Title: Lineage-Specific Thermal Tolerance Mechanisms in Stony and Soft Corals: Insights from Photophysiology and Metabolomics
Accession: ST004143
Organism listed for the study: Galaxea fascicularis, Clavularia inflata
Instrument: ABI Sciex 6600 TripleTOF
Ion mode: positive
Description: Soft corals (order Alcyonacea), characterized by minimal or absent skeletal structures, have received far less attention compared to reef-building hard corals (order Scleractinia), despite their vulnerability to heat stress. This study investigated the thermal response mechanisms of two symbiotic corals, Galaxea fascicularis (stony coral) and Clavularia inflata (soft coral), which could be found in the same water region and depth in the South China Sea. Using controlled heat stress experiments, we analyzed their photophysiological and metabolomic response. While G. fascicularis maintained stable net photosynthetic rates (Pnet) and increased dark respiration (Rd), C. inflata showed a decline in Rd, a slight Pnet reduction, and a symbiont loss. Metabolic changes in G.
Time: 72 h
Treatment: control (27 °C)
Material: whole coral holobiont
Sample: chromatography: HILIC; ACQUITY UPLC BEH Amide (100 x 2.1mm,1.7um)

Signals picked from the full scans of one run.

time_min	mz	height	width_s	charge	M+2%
5.26	192.102	1.6e6	6	-	-
5.26	85.040	1.5e6	40	-	-
5.26	170.118	1.2e6	3	-	-
5.26	152.082	1.1e6	22	-	-
5.26	258.181	1.1e6	3	-	-
5.27	200.128	5.5e6	5	-	-
5.27	256.154	3.4e6	3	-	-
5.27	130.086	1.8e6	8	-	-
5.27	189.123	1.7e6	3	-	-
5.27	158.071	1.3e6	17	-	-
5.27	115.050	1.2e6	10	-	-
5.28	125.071	1.6e7	4	1	-
5.28	186.089	1.3e7	3	-	-
5.28	154.074	3.2e6	5	-	-
5.28	218.150	2.8e6	3	-	-
5.28	225.123	2.3e6	3	-	-
5.28	141.102	1.8e6	3	-	-
5.28	182.117	1.5e6	6	-	-
5.29	216.098	8.8e6	5	1	-
5.29	102.091	8.2e6	4	-	-
5.29	224.059	3.6e6	4	-	-
5.29	258.108	1.4e6	3	-	-
5.29	184.072	1.4e6	4	-	-
5.29	481.313	1.2e6	5	-	-
5.29	140.082	1.2e6	24	-	-
5.29	147.067	1.1e6	6	-	-
5.30	101.079	1.3e7	3	1	-
5.30	98.096	6.6e6	3	-	-
5.30	393.297	1.8e6	9	-	-
5.30	103.039	1.4e6	3	-	-
5.32	198.053	5.7e6	6	-	-
5.32	184.094	2.7e6	3	-	-
5.32	370.128	1.5e6	3	-	-
5.32	609.164	1.3e6	7	-	-
5.33	98.097	1.5e7	4	1	-
5.33	168.063	1.1e7	9	-	-
5.33	498.178	1.0e7	3	1	32
5.33	474.176	8.1e6	4	1	-
5.33	190.045	6.8e6	7	-	-
5.33	329.102	5.7e6	5	-	-
5.33	480.181	5.4e6	3	1	-
5.33	230.082	4.2e6	3	-	-
5.33	502.149	4.2e6	3	-	-
5.33	496.143	4.1e6	3	1	-
5.33	351.083	3.8e6	5	-	-
5.33	329.119	3.3e6	3	-	-
5.33	351.101	3.3e6	4	-	-
5.33	198.112	3.2e6	3	-	-
5.33	641.219	3.0e6	3	1	-
5.33	503.151	2.4e6	4	-	-
5.33	481.169	1.9e6	3	-	-
5.33	218.139	1.7e6	4	-	-
5.33	482.166	1.5e6	4	-	-
5.33	512.123	1.4e6	3	-	-
5.33	514.156	1.3e6	3	-	-
5.33	415.625	1.3e6	3	-	-
5.33	409.014	1.1e6	4	-	-
5.33	329.058	1.1e6	5	-	-
5.33	332.098	1.1e6	3	-	-
5.34	114.091	1.0e7	13	-	-
5.34	147.078	8.3e6	8	-	-
5.34	625.242	6.9e6	4	1	34
5.34	303.155	6.9e6	3	1	-
5.34	647.224	5.0e6	3	-	-
5.34	233.113	3.9e6	5	-	-
5.34	648.226	3.5e6	3	1	-
5.34	72.081	3.0e6	11	-	-
5.34	663.201	2.6e6	3	-	-
5.34	183.149	2.6e6	4	-	-
5.34	183.113	1.9e6	6	-	-
5.34	669.207	1.9e6	3	-	-
5.34	301.139	1.8e6	5	-	-
5.34	504.149	1.6e6	3	-	-
5.34	438.129	1.4e6	3	-	-
5.34	422.151	1.4e6	4	-	-
5.34	230.069	1.1e6	4	-	-
5.35	164.128	5.6e6	24	-	-
5.35	244.049	3.8e6	10	-	-
5.35	80.050	2.8e6	10	-	-
5.35	112.112	1.2e6	4	-	-
5.35	96.081	1.1e6	5	-	-
5.36	540.219	1.3e7	3	1	-
5.36	415.171	8.9e6	4	-	-
5.36	665.267	7.4e6	3	-	-
5.36	554.235	7.1e6	3	-	-
5.36	429.187	6.3e6	3	-	-
5.36	679.283	5.4e6	3	1	-
5.36	423.137	4.8e6	3	-	-
5.36	160.090	4.6e6	8	-	-
5.36	549.219	4.5e6	3	-	-
5.36	383.145	3.8e6	3	-	-
5.36	297.185	3.7e6	2	-	-
5.36	397.161	3.7e6	4	-	-
5.36	258.149	2.6e6	4	-	-
5.36	562.200	2.3e6	3	-	-
5.36	220.061	2.3e6	3	-	-
5.36	433.182	2.1e6	3	-	-
5.36	142.086	2.0e6	4	-	-
5.36	198.079	1.6e6	8	-	-
5.37	98.060	3.4e6	19	-	-
